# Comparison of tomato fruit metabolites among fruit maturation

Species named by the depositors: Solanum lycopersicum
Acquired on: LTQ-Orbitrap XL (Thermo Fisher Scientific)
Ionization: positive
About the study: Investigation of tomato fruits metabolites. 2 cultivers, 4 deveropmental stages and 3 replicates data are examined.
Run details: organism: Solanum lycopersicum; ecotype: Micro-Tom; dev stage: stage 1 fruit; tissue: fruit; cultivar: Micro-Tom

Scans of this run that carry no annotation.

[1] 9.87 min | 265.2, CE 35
<peaks>
115.7=0.05
122.6=0.06
205.9=0.05
208.0=0.05
219.7=0.06
224.6=0.28
230.4=0.25
247.7=1.00
248.9=0.73
249.8=0.11
</peaks>

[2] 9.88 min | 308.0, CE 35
<peaks>
265.7=0.03
279.8=0.01
289.8=0.01
290.7=0.01
307.7=1.00
</peaks>

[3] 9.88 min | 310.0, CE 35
<peaks>
267.7=0.03
281.8=0.01
292.0=0.01
309.7=1.00
</peaks>

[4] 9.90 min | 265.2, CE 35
<peaks>
264.9=1.00
</peaks>

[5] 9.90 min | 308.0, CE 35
<peaks>
265.6=0.03
289.7=0.01
290.7=0.01
307.7=1.00
</peaks>

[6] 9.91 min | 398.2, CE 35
<peaks>
200.7=0.05
230.7=0.04
240.8=0.03
258.6=0.12
276.7=0.03
294.6=1.00
312.5=0.44
362.6=0.08
379.9=0.05
380.6=0.05
</peaks>

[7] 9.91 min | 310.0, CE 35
<peaks>
267.7=0.03
281.8=0.01
292.0=0.01
309.7=1.00
</peaks>

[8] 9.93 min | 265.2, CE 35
<peaks>
264.8=1.00
</peaks>

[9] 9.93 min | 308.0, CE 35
<peaks>
265.6=0.03
289.8=0.01
290.8=0.01
307.7=1.00
</peaks>

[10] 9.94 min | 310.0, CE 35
<peaks>
267.7=0.03
281.8=0.01
291.9=0.01
309.7=1.00
</peaks>

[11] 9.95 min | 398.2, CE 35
<peaks>
200.7=0.10
230.8=0.06
248.5=0.05
258.7=0.14
276.6=0.02
294.6=1.00
312.6=0.31
362.8=0.10
379.8=0.03
380.6=0.11
</peaks>

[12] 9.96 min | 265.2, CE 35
<peaks>
246.8=0.01
264.8=1.00
</peaks>
